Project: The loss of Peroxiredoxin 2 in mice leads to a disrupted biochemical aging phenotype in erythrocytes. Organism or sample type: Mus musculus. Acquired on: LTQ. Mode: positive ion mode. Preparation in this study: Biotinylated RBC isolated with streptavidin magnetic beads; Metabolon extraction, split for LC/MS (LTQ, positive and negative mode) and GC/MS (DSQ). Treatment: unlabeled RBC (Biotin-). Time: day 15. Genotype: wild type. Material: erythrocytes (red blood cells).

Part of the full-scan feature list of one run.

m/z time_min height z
598.3 4.89 2.4e4 -
411.1 4.90 6.8e4 -
423.3 4.90 2.5e4 -
408.7 4.90 2.3e4 -
421.1 4.90 1.5e4 -
688.3 4.90 1.4e4 -
104.2 4.91 5.3e4 -
343.3 4.91 4.4e4 -
393.2 4.91 2.5e4 -
140.2 4.91 1.8e4 -
132.2 4.91 1.8e4 -
128.3 4.91 1.6e4 -
320.2 4.91 1.5e4 -
488.3 4.91 1.4e4 -
409.3 4.91 3.3e4 -
416.6 4.91 2.7e4 -
218.1 4.92 9.2e4 -
255.2 4.92 6.5e4 -
250.1 4.92 3.0e4 -
526.2 4.92 2.6e4 -
178.2 4.92 2.4e4 -
574.3 4.92 2.3e4 -
425.4 4.92 2.2e4 -
641.9 4.92 1.8e4 -
527.3 4.92 1.6e4 -
340.5 4.92 1.6e4 -
624.0 4.92 1.3e4 -
752.6 4.92 1.3e4 -
786.4 4.92 1.1e4 -
453.3 4.92 2.2e4 -
375.5 4.92 1.5e4 -
744.7 4.92 1.2e4 -
664.1 4.92 1.1e4 -
267.2 4.93 4.0e4 -
262.1 4.93 4.0e4 -
220.1 4.93 2.5e4 -
261.3 4.93 2.5e4 -
671.1 4.93 2.4e4 -
621.5 4.93 2.2e4 -
858.6 4.93 2.1e4 -
698.9 4.93 1.3e4 -
529.3 4.93 1.2e4 -
474.3 4.93 1.1e4 -
542.2 4.94 7.8e4 1
332.1 4.94 7.2e4 -
547.4 4.94 7.2e4 1
304.3 4.94 6.4e4 -
498.3 4.94 6.4e4 -
503.3 4.94 5.9e4 -
333.1 4.94 3.8e4 -
658.8 4.94 1.9e4 -
434.7 4.94 1.5e4 -
679.7 4.94 1.3e4 -
678.1 4.94 1.3e4 -
480.9 4.94 1.3e4 -
591.4 4.94 5.7e4 -
435.7 4.94 2.2e4 -
377.3 4.95 7.5e4 -
399.3 4.95 6.4e4 -
356.1 4.95 6.2e4 -
586.2 4.95 6.2e4 -
403.2 4.95 4.7e4 -
635.3 4.95 2.9e4 -
361.2 4.95 2.8e4 -
630.3 4.95 2.6e4 -
287.2 4.95 2.5e4 -
948.2 4.95 2.1e4 -
689.2 4.95 1.7e4 -
244.2 4.96 9.2e4 -
518.2 4.96 3.1e4 1
222.3 4.96 2.0e4 -
348.0 4.97 6.5e4 -
352.3 4.97 4.5e4 -
389.2 4.97 4.1e4 -
388.2 4.97 4.1e4 -
331.1 4.97 3.1e4 -
351.3 4.97 3.1e4 -
353.3 4.97 2.9e4 -
390.3 4.97 2.2e4 -
412.2 4.97 4.8e4 -
350.2 4.97 2.4e4 -
833.5 4.97 1.2e4 -
728.1 4.97 1.1e4 -
706.4 4.98 2.8e4 1
456.2 4.98 1.9e4 -
192.1 4.98 1.7e4 -
138.2 4.98 1.6e4 -
478.1 4.98 1.4e4 -
452.3 4.98 1.3e4 -
481.4 4.98 1.3e4 -
370.3 4.99 4.2e4 -
131.2 4.99 2.2e4 -
606.3 4.99 4.6e4 1
576.3 4.99 3.8e4 -
505.4 4.99 3.1e4 -
113.2 4.99 1.8e4 -
507.4 4.99 1.4e4 1
411.8 5.00 7.6e4 -
435.3 5.00 2.5e4 -
523.0 5.00 2.2e4 -
334.2 5.00 2.2e4 -
500.3 5.00 2.1e4 -
521.3 5.00 2.0e4 1
558.4 5.00 1.7e4 -
501.4 5.00 1.4e4 -
594.2 5.00 1.2e4 -
311.2 5.01 6.5e4 -
328.2 5.01 4.5e4 -
333.2 5.01 4.5e4 -
327.2 5.01 2.7e4 -
466.0 5.01 2.6e4 -
835.5 5.01 2.3e4 -
432.4 5.01 2.1e4 -
676.4 5.01 1.9e4 -
404.3 5.01 1.6e4 -
600.0 5.01 1.1e4 -
464.0 5.01 4.8e4 -
556.3 5.01 3.8e4 -
465.1 5.01 3.5e4 -
512.3 5.01 2.7e4 -
294.2 5.01 2.6e4 -
545.3 5.01 1.6e4 -
658.4 5.01 1.4e4 -
471.3 5.01 1.2e4 -
409.8 5.02 3.3e4 -
412.7 5.02 3.1e4 -
142.2 5.02 1.2e4 -
430.1 5.02 1.2e4 -
437.2 5.03 3.8e4 1
240.2 5.03 3.2e4 -
342.1 5.03 2.3e4 -
477.6 5.03 2.0e4 -
672.6 5.03 1.4e4 -
160.3 5.03 2.6e4 -
101.2 5.03 2.0e4 -
458.2 5.03 1.9e4 -
829.3 5.03 1.3e4 -
452.2 5.03 1.3e4 -
623.4 5.03 1.1e4 -
332.3 5.04 8.6e4 -
243.2 5.04 6.2e4 -
691.1 5.04 3.4e4 -
478.4 5.04 2.3e4 -
570.1 5.04 1.8e4 -
690.4 5.05 8.0e4 1
202.1 5.05 7.4e4 -
296.2 5.05 2.5e4 -
688.3 5.05 2.2e4 1
424.2 5.05 1.9e4 -
714.8 5.05 1.9e4 -
809.4 5.05 1.2e4 -
638.2 5.05 1.1e4 -
643.3 5.05 1.1e4 -
605.4 5.06 7.4e4 -
649.5 5.06 6.7e4 -
561.4 5.06 6.6e4 1
272.3 5.06 6.6e4 -
422.4 5.06 6.1e4 -
600.3 5.06 5.8e4 1
104.3 5.06 4.9e4 -
326.4 5.06 4.9e4 -
447.3 5.06 3.4e4 -
644.3 5.06 3.2e4 1
434.4 5.06 3.0e4 -
693.5 5.06 2.2e4 -
806.2 5.06 2.1e4 -
380.2 5.06 1.9e4 -
630.3 5.06 1.7e4 -
657.4 5.06 1.6e4 -
463.6 5.06 1.4e4 -
678.6 5.06 1.4e4 -
722.1 5.06 1.3e4 -
804.5 5.06 1.2e4 -
496.1 5.06 1.2e4 -
506.7 5.06 1.2e4 -
671.2 5.06 1.2e4 -
686.4 5.06 5.4e4 -
384.1 5.06 4.5e4 -
214.2 5.06 4.5e4 -
556.2 5.06 4.0e4 1
281.3 5.06 3.9e4 -
389.3 5.06 3.8e4 -
590.2 5.06 2.3e4 -
282.3 5.06 2.2e4 -
592.5 5.06 1.1e4 -
529.3 5.06 1.1e4 -
263.3 5.07 7.4e4 -
687.2 5.07 4.1e4 -
808.2 5.07 2.1e4 -
549.3 5.07 1.6e4 -
467.4 5.07 1.5e4 -
421.0 5.07 1.3e4 -
710.5 5.07 1.3e4 -
237.2 5.07 7.6e4 -
284.2 5.07 4.6e4 -
255.2 5.07 4.4e4 -
386.3 5.07 2.3e4 -
715.8 5.07 1.7e4 -
658.6 5.07 1.5e4 -
661.7 5.07 1.5e4 1
454.0 5.08 9.5e4 1
827.7 5.08 3.6e4 -
219.2 5.08 3.3e4 -
238.2 5.08 2.9e4 -
695.6 5.08 2.5e4 -
358.3 5.08 2.1e4 -
494.4 5.08 2.1e4 -
764.2 5.08 1.5e4 -
486.3 5.08 1.4e4 -
675.5 5.08 1.3e4 -
703.4 5.08 1.2e4 -
579.5 5.08 1.2e4 -
457.3 5.08 1.1e4 -
628.5 5.08 1.1e4 -
412.1 5.09 6.1e4 -
447.3 5.09 5.0e4 -
413.2 5.09 3.5e4 -
805.7 5.09 2.9e4 -
719.3 5.09 2.6e4 -
861.3 5.09 2.6e4 -
459.4 5.09 2.5e4 -
470.2 5.09 2.4e4 -
523.4 5.09 2.3e4 -
756.8 5.09 2.1e4 -
726.6 5.09 1.6e4 -
366.5 5.09 1.6e4 -
632.5 5.09 1.1e4 -
845.2 5.09 9.0e4 -
446.2 5.09 8.0e4 -
716.2 5.09 7.2e4 1
856.1 5.09 5.8e4 -
830.9 5.09 4.2e4 -
103.2 5.09 4.1e4 -
832.0 5.09 4.0e4 -
515.3 5.09 3.7e4 -
855.3 5.09 3.7e4 -
516.2 5.09 3.5e4 -
409.1 5.09 3.5e4 -
586.1 5.09 3.1e4 -
867.8 5.09 3.0e4 -
838.3 5.09 2.7e4 -
587.1 5.09 2.4e4 -
513.1 5.09 1.9e4 -
488.2 5.09 1.9e4 -
514.2 5.09 1.9e4 -
626.2 5.09 1.7e4 -
740.3 5.09 1.7e4 -
622.4 5.09 1.5e4 -
560.5 5.09 1.3e4 -
531.0 5.09 1.1e4 -
854.6 5.10 8.9e4 -
830.6 5.10 6.4e4 -
460.2 5.10 6.1e4 1
453.3 5.10 5.1e4 -
517.2 5.10 3.8e4 1
563.5 5.10 3.3e4 -
558.3 5.10 3.0e4 1
499.4 5.10 2.0e4 -
754.6 5.10 1.8e4 -
545.6 5.10 1.7e4 -
487.5 5.10 1.6e4 -
774.5 5.10 1.6e4 -
539.1 5.10 1.3e4 -
736.1 5.10 1.2e4 -
711.1 5.10 1.2e4 -
450.4 5.11 8.7e4 1
217.1 5.11 8.6e4 -
295.2 5.11 2.3e4 -
786.7 5.11 2.1e4 -
564.5 5.11 2.0e4 -
787.7 5.11 1.9e4 -
379.3 5.11 1.9e4 -
792.5 5.11 1.7e4 -
365.3 5.11 1.6e4 -
501.2 5.11 1.5e4 -
522.3 5.11 1.4e4 -
422.3 5.11 8.2e4 -
435.9 5.11 5.7e4 -
353.5 5.11 5.3e4 -
227.1 5.11 4.1e4 -
211.2 5.11 3.6e4 -
335.2 5.11 3.6e4 -
524.3 5.11 2.7e4 -
650.7 5.11 2.5e4 -
704.4 5.11 2.2e4 -
800.5 5.11 2.2e4 -
541.3 5.11 2.1e4 -
570.4 5.11 1.8e4 -
732.5 5.11 1.2e4 -
491.4 5.11 1.2e4 -
639.0 5.11 1.1e4 -
440.2 5.12 7.9e4 -
421.2 5.12 6.3e4 -
423.3 5.12 5.8e4 -
824.3 5.12 4.9e4 -
273.2 5.12 4.2e4 -
459.1 5.12 3.9e4 -
310.2 5.12 3.6e4 -
250.4 5.12 3.5e4 -
323.4 5.12 3.1e4 -
809.9 5.12 2.8e4 -
309.4 5.12 2.8e4 -
607.5 5.12 1.7e4 -
550.6 5.12 1.7e4 -
766.2 5.12 1.2e4 -
165.0 5.12 7.9e4 -
358.5 5.12 6.6e4 -
477.9 5.12 5.6e4 -
836.1 5.12 5.1e4 -
825.1 5.12 4.6e4 1
412.5 5.12 4.5e4 -
830.0 5.12 3.4e4 -
860.1 5.12 2.8e4 -
707.5 5.12 2.7e4 -
486.2 5.12 1.6e4 -
580.3 5.12 1.5e4 -
728.4 5.12 1.4e4 -
414.4 5.13 7.0e4 -
858.8 5.13 5.5e4 -
406.3 5.13 2.9e4 -
751.4 5.13 2.7e4 -
664.5 5.13 2.5e4 -
548.4 5.13 2.2e4 -
582.2 5.13 1.9e4 -
599.4 5.13 1.4e4 -
456.1 5.13 1.3e4 -
748.3 5.14 8.6e4 1
685.9 5.14 8.1e4 -
533.1 5.14 7.5e4 1
679.4 5.14 6.2e4 -
657.0 5.14 5.3e4 1
678.4 5.14 5.0e4 -
345.2 5.14 4.0e4 -
503.4 5.14 3.8e4 -
221.2 5.14 3.7e4 -
655.4 5.14 3.7e4 1
509.5 5.14 3.7e4 -
305.2 5.14 3.6e4 -
257.2 5.14 3.5e4 -
333.2 5.14 3.4e4 -
610.2 5.14 2.9e4 -
338.2 5.14 2.8e4 -
464.3 5.14 2.7e4 -
676.3 5.14 2.7e4 -
598.3 5.14 1.9e4 -
602.9 5.14 1.7e4 -
553.5 5.14 1.7e4 -
745.1 5.14 1.3e4 -
633.0 5.14 1.2e4 -
793.6 5.14 1.2e4 -
367.3 5.14 9.1e4 -
216.1 5.14 8.4e4 -
306.1 5.14 7.2e4 -
826.6 5.14 7.1e4 -
311.2 5.14 5.3e4 -
660.4 5.14 4.2e4 -
806.6 5.14 4.2e4 -
662.1 5.14 3.6e4 -
619.5 5.14 3.6e4 1
838.7 5.14 3.5e4 -
658.4 5.14 2.4e4 -
452.3 5.14 2.2e4 -
703.9 5.14 2.1e4 -
500.3 5.14 1.9e4 -
770.1 5.14 1.9e4 -
708.6 5.14 1.7e4 -
849.6 5.14 1.4e4 -
736.4 5.14 1.4e4 -
623.2 5.14 1.2e4 -
618.6 5.14 1.2e4 -
564.3 5.14 1.1e4 -
642.5 5.14 1.1e4 -
364.0 5.15 7.3e4 -
409.3 5.15 7.2e4 -
258.1 5.15 5.8e4 -
388.3 5.15 5.2e4 -
313.2 5.15 4.3e4 -
436.4 5.15 4.2e4 -
434.5 5.15 4.1e4 -
369.4 5.15 4.1e4 -
408.6 5.15 3.9e4 -
259.2 5.15 3.9e4 -
365.1 5.15 3.7e4 -
586.5 5.15 2.7e4 -
465.2 5.15 2.7e4 -
526.3 5.15 2.5e4 -
334.2 5.15 2.5e4 -
588.3 5.15 1.8e4 -
473.6 5.15 1.5e4 -
514.5 5.15 1.3e4 -
614.1 5.15 1.2e4 -
537.0 5.16 9.2e4 -
537.8 5.16 8.1e4 -
718.4 5.16 5.2e4 -
289.1 5.16 3.9e4 -
290.1 5.16 3.9e4 -
632.3 5.16 2.9e4 -
621.6 5.16 2.7e4 -
535.4 5.16 2.5e4 -
833.6 5.16 2.5e4 -
